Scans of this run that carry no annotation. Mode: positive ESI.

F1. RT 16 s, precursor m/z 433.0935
367.1058;2
366.1086;14
365.1063;100
204.0581;4
203.0526;46
185.0435;18

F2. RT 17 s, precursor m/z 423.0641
367.1094;3
366.1090;13
365.1054;100
204.0555;4
203.0527;61
185.0415;21

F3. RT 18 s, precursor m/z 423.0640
366.1082;13
365.1051;100
204.0549;3
203.0522;56
185.0418;22

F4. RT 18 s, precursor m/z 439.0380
381.0812;12
380.1208;5
379.1183;10
366.1109;13
365.1053;100
277.0892;10
204.0584;4
203.0523;49
185.0415;24
98.9205;11
96.9217;25

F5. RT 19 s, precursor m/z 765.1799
425.0609;4
424.0674;2
423.0638;12
367.1099;3
366.1086;13
365.1053;100

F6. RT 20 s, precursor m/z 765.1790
425.0609;4
424.0674;2
423.0644;12
367.1075;3
366.1086;13
365.1053;100

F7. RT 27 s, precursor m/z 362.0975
279.0338;5
261.0259;4
219.0160;4
204.0589;5
203.0533;100
201.0123;4
199.1113;4
191.0394;6
185.0410;27
161.0248;5
158.9950;4
145.0490;10
127.0382;16
85.0295;11

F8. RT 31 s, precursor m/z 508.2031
292.0994;2
291.0944;12
167.0890;10
166.0863;100
149.0594;9
131.0485;3
121.0843;9
120.0808;94
103.0538;3

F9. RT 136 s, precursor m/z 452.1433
357.0831;100
339.0779;29
237.0356;31
217.0860;69
179.0457;31
163.0723;44
145.0596;47
133.0508;91
121.0627;98
115.0391;69
97.0285;69
87.0465;47
85.0292;66

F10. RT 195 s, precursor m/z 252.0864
206.0805;8
194.1149;6
191.1185;3
188.0707;7
164.0980;3
163.0876;6
159.0901;3
146.0588;31
128.0497;4
121.0826;9
120.0808;100
118.0664;14
108.0796;4
103.0553;9

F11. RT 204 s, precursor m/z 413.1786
413.1786;100
411.1583;3
209.0995;3
208.0980;17
167.0903;3
166.0870;33
162.0894;12
121.0844;4
120.0807;36

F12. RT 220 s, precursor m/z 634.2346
545.1734;12
544.1661;64
526.1534;10
400.1239;16
382.1087;11
328.1383;11
254.0661;11
238.0710;48
221.0634;13
220.0609;100
145.0481;9
127.0397;19
124.0390;12
97.0280;77

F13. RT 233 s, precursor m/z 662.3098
622.0306;10
368.2150;17
367.2116;100
350.2037;12
349.2018;61
331.1900;44
314.1818;9
313.1796;42
303.1949;18
286.1882;10
285.1846;44
267.1748;30
257.1893;10
137.0965;9

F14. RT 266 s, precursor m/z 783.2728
321.0980;4
275.0892;4
253.1071;4
225.0772;2
208.0678;13
207.0652;100
175.0386;12
167.0327;3
145.0496;2
127.0388;3
97.0299;2

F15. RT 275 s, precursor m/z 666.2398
623.0296;13
622.0275;100
545.1705;8
544.1620;16
400.1258;7
331.0784;10
254.0682;5
238.0710;13
220.0602;34
207.0647;24
167.0345;8
145.0489;7
124.0403;11
97.0291;32

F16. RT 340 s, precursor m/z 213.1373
213.1384;41
135.0912;2
123.0838;3
122.0836;100
121.0756;16

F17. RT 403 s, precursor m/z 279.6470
240.0999;28
216.9784;24
198.9676;16
184.0733;100
181.0257;14
180.9598;16
172.9521;9
162.9473;10
154.9410;12
139.0316;9
136.9299;17
124.9997;59
104.1073;19
86.0975;10

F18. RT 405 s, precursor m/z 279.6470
240.1003;40
216.9756;20
198.9663;21
190.9608;12
184.0740;100
181.0257;18
180.9564;21
166.0653;11
154.9386;16
124.9988;59
112.9906;17
104.1072;27
98.9841;15
86.0953;12

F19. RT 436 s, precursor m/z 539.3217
539.3196;100
537.3362;8
537.2815;5
504.3416;7
485.2596;24
357.2250;4
339.2880;6
246.9880;4
243.2858;5
242.2833;28
184.0736;9
146.9812;5
104.1063;20

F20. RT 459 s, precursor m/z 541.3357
541.3357;100
524.3652;2
513.8123;3
507.3648;2
506.3601;6
487.2806;15
341.3049;6
339.2200;3
313.2752;4
282.2777;2
184.0719;10
177.0080;2
146.9811;3
104.1077;12

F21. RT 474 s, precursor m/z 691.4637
691.4711;12
597.4809;3
573.4835;2
339.2885;2
282.2782;10
185.0778;4
184.0730;100
125.0016;3

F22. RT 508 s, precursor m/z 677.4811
677.4826;100
577.5135;4
576.5081;8
353.2692;4
350.7573;3
350.2561;6
349.2705;2
184.0725;14
104.1053;2

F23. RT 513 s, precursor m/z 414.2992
414.2995;100
341.2332;6
337.2001;17
336.1946;13
335.1904;44
317.1783;23
184.0744;18
163.0147;10
124.9966;9
86.0987;5

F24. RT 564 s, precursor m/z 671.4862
671.4854;100
669.9551;6
669.4475;8
575.5046;6
574.4919;8
573.4944;11
375.2545;4
319.2299;3
313.2733;4
184.0724;8
133.1006;3

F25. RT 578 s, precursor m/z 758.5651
758.5714;6
756.5521;3
617.5519;3
616.5023;4
615.4980;10
600.5070;6
599.5034;14
185.0756;5
184.0731;100

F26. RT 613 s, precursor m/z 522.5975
522.5973;100
520.5773;5
520.5173;4
508.4475;1
461.4953;1
460.4858;1
270.3138;2
263.2563;2
262.2520;2
185.0761;1
184.0738;8
165.0903;8
96.0473;1
95.0594;1

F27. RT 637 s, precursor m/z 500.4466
500.4496;5
498.5858;9
497.5771;50
496.5790;4
429.3716;4
205.1242;7
203.1063;3
184.0708;4
166.0937;14
165.0909;100
137.0943;3

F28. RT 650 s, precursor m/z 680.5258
431.3829;6
430.3771;37
429.3725;100
411.3615;3
219.1382;4
205.1224;3
191.1060;3
177.0917;2
166.0934;4
165.0905;25
163.1118;6

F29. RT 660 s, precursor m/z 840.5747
840.5786;4
616.5052;3
615.4965;6
601.5146;10
600.5081;49
599.5049;100
337.2725;3
263.2377;9
245.2272;3
242.0798;2
184.0730;31
145.1060;3
144.1017;21
116.0688;2

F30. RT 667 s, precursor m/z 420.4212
420.4188;100
333.3324;8
332.3296;22
318.3163;4
308.3354;6
168.1385;19
164.1412;6

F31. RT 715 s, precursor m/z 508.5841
508.5828;100
492.5515;4

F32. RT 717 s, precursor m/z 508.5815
508.5807;100
492.5545;5

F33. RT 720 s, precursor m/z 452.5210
452.5181;100
450.5013;8
396.3891;5
395.3839;14

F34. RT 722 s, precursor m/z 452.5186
452.5205;100
450.5046;6
395.3874;10

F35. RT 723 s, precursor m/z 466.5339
466.5343;100
464.5192;13

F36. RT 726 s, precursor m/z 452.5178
452.5177;100
450.5001;1
396.3851;3
395.3881;11
228.2294;3

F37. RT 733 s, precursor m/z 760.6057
760.6082;100
758.5457;4
757.5543;9
500.3892;3
499.3817;15
498.3812;30
480.3676;5
236.1480;7
186.0736;3
185.0757;14
184.0730;97
151.1253;3

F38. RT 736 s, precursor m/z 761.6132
761.6107;83
758.5522;6
621.4936;4
500.3599;3
499.3843;25
498.3787;81
480.3693;10
237.1504;4
236.1508;9
186.0782;5
185.0753;14
184.0734;100
162.1143;4
144.1003;3

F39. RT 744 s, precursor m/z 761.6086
761.6090;54
758.5668;5
622.4924;3
599.4971;3
499.3816;13
498.3787;69
481.3708;6
480.3694;9
236.1473;12
185.0754;18
184.0732;100
164.0093;4
144.0986;3
125.0005;3

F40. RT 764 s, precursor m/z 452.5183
452.5189;100
396.3961;4
395.3875;11
242.2897;2

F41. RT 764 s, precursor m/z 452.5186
452.5184;100
396.3972;2
395.3872;16
71.0870;2

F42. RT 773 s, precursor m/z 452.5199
452.5181;100
396.3861;5
395.3875;21

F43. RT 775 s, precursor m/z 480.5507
480.5496;100
478.5294;16

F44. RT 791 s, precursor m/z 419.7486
225.0429;16
203.0206;24
201.0063;16
191.0004;24
189.0045;44
185.0106;21
184.0731;100
181.0232;16
174.9884;29
169.0116;16
163.0152;55
157.0142;18
124.9995;39
86.0964;23

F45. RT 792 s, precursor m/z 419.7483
337.1656;19
335.1660;20
334.1694;48
258.0014;18
199.0257;20
191.0014;19
189.0045;54
185.0098;20
184.0726;100
181.0224;17
174.9902;24
163.0147;53
125.0004;39
86.0963;26

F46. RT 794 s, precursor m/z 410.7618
356.2173;4
355.2147;16
339.2110;3
338.2078;20
337.2047;100
320.1983;5
319.1942;22
216.9780;4
198.9690;3
184.0736;8
180.9571;3
163.0156;11
124.9995;8
86.0970;6

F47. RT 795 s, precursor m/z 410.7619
356.2179;3
355.2161;15
339.2098;3
338.2079;19
337.2046;100
320.1978;4
319.1943;22
216.9785;4
198.9673;4
184.0732;7
181.0250;3
163.0153;12
124.9996;9
86.0974;5

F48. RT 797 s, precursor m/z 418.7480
353.1765;20
351.1617;23
336.1686;23
335.1662;100
334.1613;9
333.1519;43
331.1378;16
256.0032;12
255.0677;11
184.0728;34
181.0248;12
163.0154;45
124.9993;25
86.0967;21

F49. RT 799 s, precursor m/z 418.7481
353.1766;23
351.1608;22
336.1703;24
335.1660;100
334.1549;14
333.1515;32
331.1364;14
256.0030;8
255.0668;8
184.0735;25
181.0262;7
163.0154;33
124.9997;30
86.0965;17

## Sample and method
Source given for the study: food metagenome
Instrument: maXis
Preparation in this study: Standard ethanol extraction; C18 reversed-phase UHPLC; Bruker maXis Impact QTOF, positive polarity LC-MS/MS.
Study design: Global FoodOmics survey of grain, nut, seed and legume foods, each extracted with ethanol and profiled by untargeted LC-MS/MS. The runs compare food types; no intervention is applied.
Extract: ethanol
Method: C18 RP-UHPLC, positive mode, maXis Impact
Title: GFOP - Food - Plate11 grain nut
